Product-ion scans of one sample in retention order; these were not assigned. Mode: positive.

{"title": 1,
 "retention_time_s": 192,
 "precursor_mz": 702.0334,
 "mz": [702.0358, 667.6754, 654.2742, 644.0144, 630.9766, 622.0394, 601.3425, 557.9951, 456.2485, 444.7427, 304.7040, 283.1775, 258.1231, 241.0905, 240.1323, 231.0954, 217.0927, 216.0939, 214.1512, 212.1430, 211.1401, 203.1028, 198.0828, 188.1052, 175.1169, 169.0967, 153.0679, 129.1002],
 "int": [44, 22, 22, 33, 19, 25, 19, 25, 28, 18, 18, 18, 28, 32, 20, 24, 19, 100, 20, 23, 21, 31, 26, 44, 24, 19, 20, 48]}

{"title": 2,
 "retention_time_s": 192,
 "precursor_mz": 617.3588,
 "mz": [617.3581, 558.0122, 540.0039, 530.5566, 516.3076, 498.2862, 486.2885, 482.2024, 478.0015, 475.9940, 465.2272, 415.9603, 413.9844, 399.2365, 383.2018, 373.9807, 358.2173, 351.9545, 337.1197, 332.9377, 290.9323, 289.9565, 272.9359, 253.1671, 215.1317, 203.0976, 140.0648, 129.0992],
 "int": [100, 30, 64, 27, 35, 15, 16, 16, 28, 28, 20, 25, 18, 47, 19, 28, 27, 18, 18, 16, 19, 25, 16, 34, 22, 23, 16, 20]}

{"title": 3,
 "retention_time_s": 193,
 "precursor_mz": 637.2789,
 "mz": [625.2131, 622.0222, 542.2191, 531.2028, 528.1971, 514.1747, 496.1632, 450.1797, 400.1570, 399.1563, 302.0971, 284.1233, 283.1478, 258.1062, 256.1289, 240.0984, 206.1229, 205.1174, 187.1071, 169.0994, 159.1116, 147.1188, 141.0998, 136.0723, 129.1026, 129.0633, 110.0700, 102.0532],
 "int": [17, 19, 21, 17, 16, 49, 18, 24, 22, 38, 26, 57, 17, 22, 25, 26, 27, 100, 41, 16, 16, 18, 17, 27, 19, 27, 19, 16]}

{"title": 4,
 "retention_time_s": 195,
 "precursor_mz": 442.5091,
 "mz": [421.1452, 412.1350, 407.1349, 403.1156, 394.1327, 387.0959, 384.1491, 371.0774, 339.0902, 332.1031, 324.1252, 311.2036, 284.1212, 274.1120, 268.0882, 267.0870, 254.1554, 240.0879, 212.1007, 211.0382, 195.0844, 180.1155, 178.0509, 155.0805, 147.0771, 129.1046, 129.0634, 127.0898],
 "int": [22, 30, 21, 20, 21, 24, 21, 22, 29, 29, 24, 20, 21, 21, 28, 20, 24, 33, 27, 26, 20, 20, 23, 21, 68, 32, 100, 34]}

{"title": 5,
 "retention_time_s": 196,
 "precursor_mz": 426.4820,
 "mz": [390.2101, 331.1702, 292.1343, 256.1731, 244.1272, 242.1828, 230.1239, 228.1363, 226.1174, 224.0700, 209.0917, 204.1321, 202.0804, 200.1378, 185.1610, 182.1355, 180.1192, 167.1124, 166.0849, 159.0906, 157.0579, 141.0655, 136.0708, 130.0855, 130.0640, 129.1010, 102.0532, 98.0937],
 "int": [15, 9, 10, 12, 10, 15, 13, 10, 16, 12, 9, 29, 16, 9, 10, 10, 15, 9, 9, 38, 13, 9, 9, 12, 21, 100, 9, 10]}

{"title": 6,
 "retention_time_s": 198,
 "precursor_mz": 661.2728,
 "mz": [653.0326, 651.7516, 641.7498, 459.1795, 453.2352, 326.1715, 298.0992, 245.0769, 243.1099, 230.1506, 226.0807, 216.0987, 213.0866, 211.1396, 199.0719, 198.0878, 196.0591, 189.1240, 189.0835, 185.0919, 183.1478, 181.0580, 171.0778, 155.0801, 136.0735, 131.1172, 129.0991, 118.0857],
 "int": [24, 22, 23, 22, 24, 28, 23, 29, 23, 22, 25, 51, 100, 21, 38, 30, 25, 46, 31, 95, 52, 25, 24, 30, 36, 23, 46, 58]}

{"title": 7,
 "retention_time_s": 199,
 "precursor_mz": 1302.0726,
 "mz": [1302.0758, 1293.6534, 1208.4736, 1208.0046, 1207.4954, 972.4487, 846.3734, 845.3691, 844.3599, 827.3328, 826.3654, 784.3386, 727.2792, 568.2596, 528.2000, 510.1940, 454.2336, 413.1687, 326.1704, 317.1836, 315.1273, 308.1541, 300.1649, 299.1666, 244.0929, 213.0872, 185.0906, 182.0914],
 "int": [100, 10, 12, 13, 15, 12, 17, 26, 88, 12, 11, 10, 15, 17, 17, 12, 22, 22, 23, 15, 14, 11, 12, 15, 15, 24, 20, 12]}

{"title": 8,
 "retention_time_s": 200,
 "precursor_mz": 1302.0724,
 "mz": [1302.0734, 1293.5361, 1293.0760, 1209.0170, 1208.0176, 1139.9868, 1024.2848, 846.3788, 845.3612, 844.3685, 826.9271, 784.3359, 727.2903, 669.3172, 656.2513, 610.5085, 568.2731, 454.2240, 426.1585, 424.1385, 339.1941, 326.1684, 300.1529, 284.1253, 244.0928, 213.0863, 185.0967, 118.0861],
 "int": [100, 36, 24, 22, 17, 17, 16, 18, 34, 81, 17, 17, 20, 22, 16, 16, 20, 39, 23, 16, 17, 17, 17, 22, 17, 22, 21, 30]}

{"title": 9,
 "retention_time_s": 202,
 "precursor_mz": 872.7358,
 "mz": [872.7408, 859.4070, 857.4406, 824.3907, 748.0095, 656.2441, 528.1884, 463.2339, 454.2317, 383.1628, 344.1440, 326.1662, 284.1226, 259.0899, 244.0944, 216.0930, 214.0940, 213.0854, 211.1445, 203.1386, 195.1065, 186.1245, 185.0909, 183.1482, 132.0985, 129.1024, 119.0808, 110.0711],
 "int": [34, 20, 26, 27, 19, 24, 21, 27, 37, 24, 20, 27, 20, 28, 38, 31, 22, 100, 19, 42, 21, 22, 47, 27, 42, 56, 19, 19]}

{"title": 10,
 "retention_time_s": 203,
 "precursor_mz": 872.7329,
 "mz": [872.7307, 857.4363, 833.3513, 726.3489, 638.2836, 600.2692, 590.2521, 527.2379, 454.2315, 437.1995, 429.2264, 426.2383, 343.1968, 326.1714, 309.1206, 283.1806, 242.1546, 231.0955, 230.1498, 214.0899, 213.0846, 211.1470, 203.1389, 196.0569, 185.0912, 183.1518, 167.0811, 129.1009],
 "int": [46, 23, 25, 27, 24, 22, 25, 26, 39, 27, 25, 28, 23, 42, 37, 26, 35, 24, 24, 33, 100, 30, 25, 47, 55, 64, 23, 23]}

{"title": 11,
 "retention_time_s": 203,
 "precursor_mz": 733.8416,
 "mz": [673.1988, 644.0288, 624.9767, 622.0148, 559.5193, 548.2313, 533.9359, 484.2104, 399.2143, 387.1457, 357.1711, 355.1306, 349.2126, 327.1581, 316.1132, 288.1654, 288.1194, 248.1560, 227.0612, 207.1076, 199.0695, 195.1140, 187.0712, 171.1121, 141.0629, 120.0794, 115.0370, 110.0704],
 "int": [16, 34, 16, 28, 16, 16, 18, 17, 18, 44, 31, 26, 41, 17, 100, 16, 30, 16, 19, 32, 17, 24, 23, 27, 25, 21, 22, 20]}

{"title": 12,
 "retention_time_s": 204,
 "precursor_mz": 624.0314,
 "mz": [624.0308, 622.0286, 558.0149, 541.0074, 540.0047, 477.9901, 475.9911, 457.9807, 455.9850, 415.9717, 413.9761, 393.9692, 331.9531],
 "int": [3, 100, 4, 2, 12, 6, 3, 1, 2, 3, 2, 3, 2]}

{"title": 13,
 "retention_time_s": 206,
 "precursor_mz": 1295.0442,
 "mz": [1293.5118, 1293.0177, 1292.5156, 1283.5337, 1235.9948, 1043.4303, 972.4286, 846.3714, 845.3760, 844.3690, 826.3522, 784.3500, 727.2798, 656.2601, 568.2693, 561.2488, 545.2261, 454.2311, 446.1989, 413.1648, 339.2016, 327.1312, 326.1716, 315.1330, 301.1466, 259.0935, 244.0904, 213.0763],
 "int": [28, 20, 34, 15, 15, 16, 16, 27, 33, 100, 16, 18, 28, 20, 21, 16, 16, 21, 15, 31, 18, 15, 20, 23, 17, 17, 21, 17]}

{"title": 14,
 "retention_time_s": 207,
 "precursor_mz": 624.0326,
 "mz": [624.0289, 622.0285, 558.0149, 541.0087, 540.0065, 477.9879, 475.9923, 457.9771, 455.9845, 415.9713, 413.9755, 393.9698, 331.9517],
 "int": [2, 100, 5, 2, 12, 4, 3, 1, 2, 2, 1, 3, 2]}

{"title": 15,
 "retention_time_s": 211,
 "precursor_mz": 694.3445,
 "mz": [684.7631, 632.3517, 538.3211, 517.3244, 446.2191, 388.1447, 387.1484, 386.2465, 385.1914, 370.1414, 317.1158, 316.1115, 288.1178, 286.1027, 276.1523, 247.0749, 245.0771, 227.0647, 217.0787, 189.0867, 187.1083, 187.0687, 171.1136, 159.0782, 144.0653, 143.1172, 136.0776, 129.1021],
 "int": [13, 15, 12, 24, 16, 17, 36, 15, 12, 13, 15, 100, 19, 22, 22, 13, 42, 83, 16, 27, 19, 16, 13, 12, 13, 22, 16, 28]}

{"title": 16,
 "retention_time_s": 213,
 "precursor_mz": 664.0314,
 "mz": [657.2216, 655.3130, 639.2321, 622.0256, 602.0108, 589.7857, 564.8232, 560.2444, 426.2437, 400.4041, 369.1945, 367.1530, 326.1709, 318.1442, 258.1043, 231.0982, 229.1010, 213.0841, 196.0600, 195.0769, 188.0757, 185.0907, 183.1646, 181.0576, 132.0994, 129.1014, 126.0696, 101.0667],
 "int": [16, 16, 16, 100, 23, 16, 15, 16, 17, 18, 16, 15, 19, 20, 21, 20, 15, 39, 26, 29, 15, 26, 22, 17, 20, 21, 18, 16]}

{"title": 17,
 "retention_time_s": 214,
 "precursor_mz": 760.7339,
 "mz": [760.7300, 755.3942, 731.5118, 671.4288, 657.2850, 642.3153, 585.2572, 544.2028, 460.2267, 447.1396, 389.3010, 388.2897, 369.1824, 355.1628, 345.1272, 344.1298, 275.2065, 257.1932, 244.1293, 240.1332, 231.0965, 227.1112, 226.1195, 213.0874, 209.0947, 185.0887, 129.1022, 102.0541],
 "int": [65, 15, 16, 13, 13, 13, 14, 14, 14, 15, 14, 16, 14, 15, 15, 22, 22, 17, 33, 18, 15, 22, 33, 44, 14, 14, 100, 14]}

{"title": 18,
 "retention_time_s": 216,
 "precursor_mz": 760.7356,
 "mz": [760.7348, 758.7336, 755.7226, 730.1442, 719.4352, 712.3873, 712.0458, 645.0267, 597.2888, 447.1518, 388.2856, 355.1643, 337.1603, 332.1291, 275.2006, 258.1735, 244.1266, 240.1344, 230.1158, 227.1136, 226.1170, 213.0862, 209.0905, 175.1237, 147.1154, 130.1006, 129.1008, 104.0503],
 "int": [36, 13, 12, 10, 10, 15, 12, 11, 10, 11, 11, 13, 13, 10, 26, 12, 27, 16, 10, 12, 28, 19, 15, 11, 12, 12, 100, 12]}

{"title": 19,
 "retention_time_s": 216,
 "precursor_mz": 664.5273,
 "mz": [641.7520, 623.0318, 622.0246, 551.3311, 449.1296, 426.1947, 387.1495, 316.1109, 288.1121, 258.1074, 245.0756, 241.0782, 240.1328, 227.0659, 226.0813, 223.1012, 217.0823, 213.0859, 189.0858, 185.0926, 171.0766, 160.0753, 148.0612, 147.0774, 143.1161, 132.1020, 130.0504, 129.0989],
 "int": [18, 27, 100, 20, 18, 18, 42, 65, 21, 27, 40, 19, 21, 73, 20, 26, 23, 45, 24, 27, 30, 29, 26, 26, 26, 24, 18, 34]}

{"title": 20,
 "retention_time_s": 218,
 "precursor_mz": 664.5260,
 "mz": [622.0282, 446.2161, 387.1511, 355.1301, 316.1140, 298.1006, 288.1192, 286.1351, 286.1037, 258.1108, 245.0763, 240.0962, 228.0708, 227.0663, 217.0802, 215.1363, 215.1012, 201.1220, 199.0673, 189.0867, 187.0702, 159.0778, 148.0579, 143.1161, 143.0789, 129.1003, 110.0700, 102.0548],
 "int": [69, 17, 24, 19, 100, 21, 54, 21, 24, 26, 86, 18, 22, 70, 38, 17, 36, 25, 28, 30, 26, 46, 19, 49, 22, 56, 18, 18]}

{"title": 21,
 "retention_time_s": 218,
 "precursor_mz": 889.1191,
 "mz": [889.1284, 886.3833, 886.0781, 883.4470, 708.5427, 662.9878, 625.1808, 589.8364, 535.7218, 486.2252, 475.2309, 454.2392, 387.1530, 369.1357, 357.1689, 350.9845, 318.1074, 317.1089, 316.1103, 288.1130, 258.1112, 247.1313, 245.0719, 230.1475, 227.0668, 187.0692, 129.1033, 115.0827],
 "int": [30, 22, 20, 22, 25, 19, 17, 17, 19, 29, 20, 18, 90, 26, 18, 18, 21, 27, 100, 31, 21, 24, 26, 19, 66, 20, 24, 17]}

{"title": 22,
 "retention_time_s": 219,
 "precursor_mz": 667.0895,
 "mz": [622.0280, 458.2111, 387.1476, 385.1688, 357.2098, 317.1176, 316.1122, 288.1176, 286.1023, 245.0769, 240.1306, 230.1494, 227.0648, 217.0832, 215.1380, 215.1031, 201.1214, 199.0726, 197.1267, 189.0863, 187.0723, 175.0726, 171.1120, 159.0756, 143.1170, 130.0487, 129.1015, 102.0516],
 "int": [47, 11, 23, 13, 11, 15, 72, 24, 15, 31, 13, 15, 100, 20, 22, 19, 12, 18, 13, 37, 27, 13, 37, 17, 21, 11, 54, 20]}

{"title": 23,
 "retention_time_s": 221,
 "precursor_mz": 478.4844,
 "mz": [411.1854, 391.1935, 362.2350, 341.1749, 326.1177, 244.1284, 240.1337, 235.1124, 226.1177, 219.0750, 216.1352, 215.1372, 213.0868, 207.1080, 197.1264, 195.1113, 185.0926, 173.0935, 171.0751, 155.0815, 147.1121, 130.1034, 130.0850, 130.0534, 129.1013, 120.0788, 110.0734, 104.0535],
 "int": [10, 14, 11, 9, 13, 27, 17, 15, 13, 10, 13, 16, 29, 9, 12, 10, 16, 16, 17, 9, 11, 9, 10, 10, 100, 10, 9, 13]}

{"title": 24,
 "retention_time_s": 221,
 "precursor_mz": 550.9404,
 "mz": [484.1975, 471.2307, 402.7055, 373.1677, 369.1252, 255.1295, 247.0821, 244.1370, 241.1217, 240.1324, 228.1340, 226.1127, 216.1356, 213.0847, 209.0894, 202.1170, 197.1637, 197.1270, 195.0788, 184.1116, 157.0948, 155.0824, 141.1005, 130.1051, 129.1016, 120.0819, 110.0689, 104.0531],
 "int": [20, 18, 20, 19, 21, 22, 20, 18, 18, 32, 27, 21, 25, 20, 30, 19, 19, 18, 18, 18, 20, 22, 20, 20, 100, 23, 23, 25]}

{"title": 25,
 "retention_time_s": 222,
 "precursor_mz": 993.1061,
 "mz": [993.0981, 990.7831, 972.7054, 945.4847, 935.9446, 916.3206, 881.9795, 830.8966, 826.1804, 794.3862, 774.8444, 748.5597, 619.2999, 473.1922, 443.2164, 368.1886, 356.1692, 344.1336, 337.1596, 295.2493, 244.1279, 226.1196, 217.0788, 213.0871, 187.0681, 157.0988, 129.1013, 101.0705],
 "int": [27, 20, 14, 13, 12, 12, 14, 13, 15, 12, 13, 12, 16, 13, 12, 14, 12, 19, 12, 13, 29, 40, 12, 25, 15, 12, 100, 13]}

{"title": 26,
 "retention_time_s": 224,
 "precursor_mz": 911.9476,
 "mz": [911.9425, 910.4163, 907.3178, 903.1562, 900.2338, 883.7986, 866.6299, 856.7567, 807.7922, 797.5752, 797.3861, 686.2379, 683.8626, 670.3308, 650.2942, 640.8332, 486.2211, 388.1520, 387.1493, 375.2249, 316.1110, 312.6623, 288.1169, 246.0655, 245.0773, 244.0908, 227.0690, 159.1073],
 "int": [66, 26, 18, 18, 18, 19, 19, 18, 20, 18, 22, 20, 18, 23, 19, 18, 22, 38, 100, 28, 70, 18, 19, 18, 35, 18, 47, 24]}

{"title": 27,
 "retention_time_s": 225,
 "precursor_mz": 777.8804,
 "mz": [486.2203, 388.1573, 387.1486, 317.1151, 316.1118, 299.1114, 288.1172, 286.0995, 262.1002, 258.1092, 245.0750, 244.0922, 228.0669, 227.0647, 217.0826, 215.1025, 201.0857, 199.0712, 189.0875, 187.1065, 187.0733, 183.0747, 171.1113, 159.0753, 143.1170, 133.0610, 129.1011, 112.0405],
 "int": [8, 11, 37, 17, 100, 8, 27, 13, 9, 17, 38, 14, 9, 73, 13, 19, 15, 11, 14, 8, 22, 8, 13, 19, 11, 18, 10, 8]}

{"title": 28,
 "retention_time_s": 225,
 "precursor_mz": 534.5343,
 "mz": [530.1812, 370.2845, 350.1290, 339.1719, 318.1075, 296.1606, 275.2050, 257.1969, 244.1290, 243.1334, 235.1027, 226.1170, 215.1410, 213.0861, 209.0926, 207.1130, 197.1273, 187.0708, 185.1257, 185.0925, 159.0721, 136.0737, 130.1046, 130.0831, 129.1013, 120.0789, 114.0529, 104.0502],
 "int": [14, 12, 12, 11, 14, 15, 12, 12, 18, 16, 20, 27, 12, 34, 15, 30, 13, 17, 12, 17, 11, 13, 18, 13, 100, 31, 11, 18]}

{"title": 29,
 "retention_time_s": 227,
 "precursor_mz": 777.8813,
 "mz": [387.1496, 369.1399, 333.1360, 317.1189, 316.1139, 298.0939, 288.1179, 286.1031, 270.1074, 262.1024, 258.1084, 245.0773, 244.0922, 229.1163, 227.0665, 217.0779, 215.1001, 189.0855, 188.0751, 187.0716, 173.0909, 171.1130, 159.0778, 144.0644, 143.1171, 133.0594, 129.1034, 112.0409],
 "int": [61, 16, 9, 14, 90, 9, 24, 17, 13, 14, 9, 42, 18, 15, 100, 9, 15, 18, 9, 23, 12, 9, 12, 12, 16, 33, 9, 9]}

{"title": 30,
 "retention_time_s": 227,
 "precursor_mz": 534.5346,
 "mz": [532.8208, 411.1870, 373.1833, 323.1702, 300.1535, 260.1953, 254.1587, 247.0776, 245.1320, 244.1291, 240.1342, 230.1212, 226.1179, 215.1405, 213.0878, 201.1240, 200.1352, 198.1275, 185.0913, 183.1478, 168.1002, 159.0746, 147.1099, 130.0871, 129.1013, 120.0804, 114.0535, 102.0532],
 "int": [17, 14, 11, 13, 12, 14, 10, 16, 10, 32, 10, 12, 31, 16, 23, 18, 14, 11, 18, 10, 10, 10, 26, 16, 100, 25, 13, 19]}

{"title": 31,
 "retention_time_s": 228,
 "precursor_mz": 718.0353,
 "mz": [718.0389, 712.3596, 712.0169, 701.4153, 585.2485, 544.2010, 497.3087, 415.1627, 373.1719, 355.1576, 344.1281, 328.1578, 260.1967, 258.1413, 247.0731, 244.1295, 240.1361, 227.0665, 226.1179, 215.1404, 213.0860, 209.0917, 195.1131, 159.1148, 147.1101, 130.1058, 129.1013, 104.0545],
 "int": [40, 9, 12, 11, 11, 18, 8, 9, 13, 10, 28, 9, 24, 8, 10, 24, 13, 13, 36, 13, 47, 15, 10, 8, 10, 19, 100, 10]}

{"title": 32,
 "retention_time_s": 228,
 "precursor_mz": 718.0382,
 "mz": [718.0409, 712.3847, 606.3049, 603.4092, 586.2463, 585.2441, 544.1979, 416.1746, 415.1579, 284.1371, 260.1972, 258.1486, 244.1281, 240.1359, 227.0701, 226.1179, 222.1179, 213.0844, 209.0904, 201.0831, 197.1614, 185.0920, 171.0773, 147.1102, 130.1040, 130.0842, 129.1006, 110.0695],
 "int": [35, 11, 9, 11, 11, 9, 14, 9, 13, 11, 12, 9, 23, 11, 9, 32, 10, 48, 16, 19, 14, 10, 11, 22, 13, 13, 100, 9]}

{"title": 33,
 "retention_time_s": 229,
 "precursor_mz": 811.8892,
 "mz": [811.8871, 802.8966, 759.3564, 717.4097, 716.3651, 694.8516, 588.3137, 561.2492, 561.2181, 474.2931, 473.2761, 422.2078, 407.1550, 384.1491, 374.2093, 339.1728, 274.1035, 256.0931, 235.1029, 227.0661, 208.1150, 207.1117, 200.0948, 198.0873, 185.0919, 175.1188, 144.0833, 120.0776],
 "int": [51, 25, 25, 27, 61, 30, 65, 45, 30, 28, 46, 29, 28, 43, 34, 28, 35, 31, 38, 57, 28, 100, 25, 32, 30, 53, 29, 66]}

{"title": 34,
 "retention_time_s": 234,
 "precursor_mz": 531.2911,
 "mz": [489.2735, 447.2642, 431.2433, 430.2379, 427.1991, 409.2529, 358.1776, 352.7152, 343.2072, 286.1843, 284.1389, 258.1472, 245.0950, 235.1130, 226.1476, 217.1367, 201.1245, 200.1388, 197.1077, 195.1161, 173.0935, 172.1160, 158.0901, 143.1173, 141.0652, 130.1013, 120.0798, 104.0512],
 "int": [20, 39, 21, 22, 16, 28, 21, 19, 22, 30, 24, 24, 100, 30, 19, 62, 25, 19, 24, 21, 21, 24, 16, 16, 16, 18, 38, 54]}

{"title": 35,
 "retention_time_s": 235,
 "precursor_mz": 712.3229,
 "mz": [689.3120, 687.2600, 678.5279, 658.2932, 589.7444, 587.2661, 383.2056, 373.1581, 368.1887, 344.1233, 343.2105, 314.1823, 306.1335, 272.1197, 240.1345, 226.1190, 216.1363, 201.0875, 186.0885, 185.1304, 184.1058, 183.1499, 177.0993, 157.1315, 136.0726, 130.0503, 129.1004, 110.0732],
 "int": [19, 18, 18, 24, 20, 23, 19, 21, 27, 19, 29, 20, 24, 19, 23, 25, 31, 22, 29, 23, 22, 21, 18, 18, 22, 20, 100, 45]}

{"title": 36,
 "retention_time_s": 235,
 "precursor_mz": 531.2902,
 "mz": [489.2734, 484.2223, 447.2639, 430.2373, 360.2350, 358.1783, 352.7058, 319.1703, 302.1443, 286.1898, 284.1328, 261.1202, 259.1371, 258.1447, 245.0967, 235.1189, 233.1622, 217.1355, 197.1013, 172.1132, 171.1094, 158.0916, 129.1011, 120.0797, 115.0844, 112.0836, 104.0517, 103.0578],
 "int": [16, 15, 21, 29, 25, 19, 14, 23, 15, 26, 20, 14, 19, 25, 55, 24, 15, 23, 15, 20, 14, 20, 34, 15, 14, 15, 100, 19]}

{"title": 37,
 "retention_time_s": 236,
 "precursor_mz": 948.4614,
 "mz": [909.4915, 864.4550, 839.5422, 686.2689, 626.3372, 502.1618, 487.2258, 486.2114, 464.1973, 388.1558, 387.1519, 373.1214, 369.1465, 331.1678, 317.1155, 316.1122, 301.1485, 288.1162, 245.0731, 240.1361, 228.0609, 227.0643, 213.0907, 189.0877, 187.0642, 143.0779, 133.0630, 129.1014],
 "int": [10, 10, 8, 8, 11, 8, 8, 12, 9, 15, 44, 8, 9, 8, 16, 100, 8, 25, 48, 10, 9, 34, 9, 9, 10, 12, 15, 11]}

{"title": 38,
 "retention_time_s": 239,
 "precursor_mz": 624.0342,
 "mz": [624.0326, 622.0288, 558.0145, 541.0054, 540.0063, 478.9887, 477.9879, 475.9921, 455.9872, 415.9714, 413.9737, 395.9669, 393.9695, 353.9519, 351.9606, 331.9538, 289.9420],
 "int": [3, 100, 6, 2, 14, 1, 6, 3, 3, 2, 2, 1, 3, 1, 1, 2, 1]}

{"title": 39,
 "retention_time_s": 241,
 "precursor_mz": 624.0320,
 "mz": [624.0308, 622.0287, 558.0120, 541.0078, 540.0046, 477.9872, 475.9920, 457.9823, 455.9847, 415.9716, 413.9747, 393.9706, 353.9541, 351.9594, 331.9540, 289.9433],
 "int": [3, 100, 4, 2, 10, 5, 3, 1, 3, 2, 2, 3, 1, 1, 1, 1]}

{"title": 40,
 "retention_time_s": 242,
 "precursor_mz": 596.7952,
 "mz": [596.7952, 588.2943, 587.7688, 580.2855, 530.3021, 453.7521, 453.2587, 452.7564, 382.2098, 379.2131, 371.2264, 303.1783, 287.1520, 286.1500, 282.1778, 263.1105, 183.1101, 175.1174, 175.0633, 174.0577, 172.1080, 169.0960, 146.0617, 136.0721, 120.0813, 110.0696, 103.0558, 101.0693],
 "int": [100, 12, 11, 11, 11, 16, 17, 53, 14, 12, 12, 11, 16, 11, 11, 12, 11, 37, 11, 12, 12, 14, 22, 19, 32, 18, 11, 12]}

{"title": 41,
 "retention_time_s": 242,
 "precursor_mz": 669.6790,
 "mz": [669.6783, 659.2753, 644.2788, 640.2818, 623.0266, 622.0282, 569.2579, 560.8403, 535.7447, 425.2253, 402.2041, 329.1392, 312.1526, 282.1096, 257.2030, 245.1392, 229.1157, 227.0931, 226.1197, 217.0915, 213.0845, 209.0879, 185.0905, 161.0917, 147.1103, 136.0755, 129.1035, 120.0776],
 "int": [36, 20, 23, 23, 46, 87, 29, 20, 21, 20, 23, 19, 23, 19, 24, 20, 21, 28, 44, 24, 30, 24, 20, 21, 23, 21, 100, 21]}

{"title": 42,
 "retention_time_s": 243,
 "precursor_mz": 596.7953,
 "mz": [596.7960, 592.2343, 585.3276, 542.2950, 453.7603, 453.2506, 452.7553, 416.2524, 402.1684, 384.1799, 380.0952, 370.1971, 287.1508, 286.1485, 269.1193, 235.1083, 226.1511, 219.0783, 217.0788, 175.1172, 174.0586, 169.0995, 159.0755, 158.0935, 146.0628, 129.1033, 120.0797, 110.0698],
 "int": [100, 15, 12, 15, 14, 16, 46, 12, 14, 12, 12, 12, 21, 13, 12, 12, 14, 13, 13, 32, 19, 12, 13, 15, 43, 18, 21, 15]}

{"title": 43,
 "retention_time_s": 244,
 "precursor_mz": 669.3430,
 "mz": [667.5099, 623.0349, 622.7695, 622.0260, 543.2750, 540.0234, 536.1455, 501.5520, 500.7589, 497.2290, 463.2203, 453.2367, 428.7827, 403.0807, 342.1518, 326.1815, 315.1665, 271.1829, 235.0982, 227.1044, 226.1170, 213.1634, 213.0893, 184.1065, 139.0819, 129.1021, 127.0884, 120.0837],
 "int": [12, 22, 12, 100, 13, 19, 12, 14, 14, 20, 14, 18, 15, 13, 13, 13, 28, 15, 17, 14, 15, 13, 19, 19, 16, 54, 12, 22]}

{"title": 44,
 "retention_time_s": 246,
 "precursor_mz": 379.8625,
 "mz": [357.1243, 297.1537, 295.1903, 289.1461, 281.1464, 276.1710, 260.1947, 241.1360, 240.1018, 229.0615, 227.1036, 225.1047, 213.1348, 212.1374, 200.1388, 199.1075, 183.1123, 167.0798, 155.1188, 147.1147, 141.1034, 131.1067, 130.0834, 129.1005, 121.0832, 120.0790, 104.0529, 103.0492],
 "int": [19, 17, 18, 19, 14, 18, 14, 15, 17, 15, 40, 23, 20, 20, 17, 18, 18, 26, 27, 22, 22, 17, 28, 100, 30, 100, 20, 16]}

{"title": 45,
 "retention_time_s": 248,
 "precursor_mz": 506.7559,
 "mz": [424.2085, 345.1838, 331.1667, 258.1339, 247.0802, 243.1339, 240.1355, 226.1173, 217.1324, 216.1334, 215.1341, 213.0884, 211.1487, 209.0923, 207.1242, 201.1200, 185.0913, 181.0974, 175.1179, 171.1127, 156.0759, 147.1133, 136.0750, 129.1017, 129.0608, 120.0794, 110.0734, 102.0543],
 "int": [12, 13, 13, 13, 14, 12, 19, 44, 15, 12, 20, 37, 14, 13, 17, 15, 16, 16, 21, 16, 13, 15, 14, 100, 16, 29, 13, 14]}

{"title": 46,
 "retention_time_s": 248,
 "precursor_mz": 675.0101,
 "mz": [673.3129, 627.7516, 608.5533, 570.0480, 550.2514, 548.9823, 538.8730, 476.6727, 456.9327, 404.9493, 391.1990, 342.6861, 255.1200, 244.1331, 230.1115, 226.1198, 213.0839, 203.1006, 197.0594, 195.1142, 173.1239, 167.0768, 157.0969, 147.1156, 136.0753, 129.1018, 120.0788, 102.0541],
 "int": [18, 17, 17, 18, 19, 18, 18, 21, 19, 19, 17, 17, 20, 32, 17, 21, 33, 22, 19, 20, 33, 22, 22, 22, 27, 100, 38, 23]}

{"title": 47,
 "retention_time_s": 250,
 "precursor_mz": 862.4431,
 "mz": [862.4424, 854.6442, 850.3499, 844.4286, 842.4634, 797.4578, 754.8734, 750.3856, 657.9706, 630.2584, 622.0134, 536.8467, 515.3111, 447.1165, 431.1884, 415.2426, 414.1908, 413.1810, 382.4272, 357.9353, 356.1589, 335.2055, 302.1405, 287.1441, 226.1122, 203.1035, 175.1220, 120.0858],
 "int": [100, 3, 3, 5, 3, 4, 4, 3, 4, 4, 4, 3, 4, 4, 5, 5, 5, 4, 3, 3, 4, 3, 4, 4, 5, 5, 8, 5]}

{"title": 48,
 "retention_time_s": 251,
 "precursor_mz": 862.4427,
 "mz": [862.4423, 854.3675, 813.4761, 739.9542, 707.3040, 693.2423, 682.5365, 622.0359, 599.9332, 585.4608, 544.2843, 506.1627, 489.2821, 431.2011, 413.1842, 410.2006, 332.1271, 327.1653, 302.1474, 287.1413, 227.1593, 226.1199, 201.1199, 198.1309, 197.1333, 159.0948, 157.1068, 136.0747],
 "int": [100, 5, 4, 4, 4, 4, 4, 4, 4, 5, 5, 4, 6, 9, 7, 4, 5, 5, 4, 9, 5, 5, 6, 5, 5, 4, 5, 10]}

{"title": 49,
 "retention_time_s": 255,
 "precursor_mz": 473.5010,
 "mz": [457.8987, 443.6592, 409.1490, 399.2581, 378.1229, 342.1887, 338.1730, 322.2183, 308.0867, 289.1306, 275.1359, 252.1784, 241.0835, 240.1407, 228.1711, 226.1193, 214.1671, 201.0833, 183.1438, 155.0781, 139.0866, 136.0767, 130.0454, 129.1019, 120.0796, 112.1101, 112.0380, 102.0537],
 "int": [16, 17, 16, 17, 15, 18, 20, 16, 16, 16, 19, 18, 18, 16, 20, 22, 19, 19, 19, 31, 20, 20, 17, 100, 40, 23, 26, 23]}

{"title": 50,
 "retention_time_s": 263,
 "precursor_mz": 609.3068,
 "mz": [538.2798, 496.2957, 466.2011, 439.2519, 382.1893, 381.1853, 368.2438, 355.1318, 326.1397, 279.1460, 263.1180, 262.1192, 258.1488, 255.1431, 222.1204, 217.0985, 206.1047, 205.0982, 201.1279, 188.0719, 186.0862, 178.1052, 177.1028, 157.0941, 156.0755, 132.0862, 129.1018, 120.0806],
 "int": [19, 20, 23, 17, 18, 19, 17, 17, 20, 19, 20, 35, 25, 29, 28, 17, 20, 95, 18, 19, 30, 22, 100, 19, 76, 32, 28, 87]}

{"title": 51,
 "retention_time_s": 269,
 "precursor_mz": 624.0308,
 "mz": [624.0299, 622.0286, 558.0180, 541.0065, 540.0064, 477.9887, 475.9919, 457.9836, 455.9870, 415.9708, 413.9779, 393.9688, 331.9516, 289.9440],
 "int": [3, 100, 4, 2, 13, 5, 3, 1, 2, 2, 2, 3, 2, 1]}

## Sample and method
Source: Mus musculus
Mass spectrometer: maXis
Preparation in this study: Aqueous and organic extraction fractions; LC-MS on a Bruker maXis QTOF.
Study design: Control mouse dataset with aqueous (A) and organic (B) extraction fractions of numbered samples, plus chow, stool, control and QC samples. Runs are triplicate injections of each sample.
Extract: aqueous
Title: Mouse dataset
Repository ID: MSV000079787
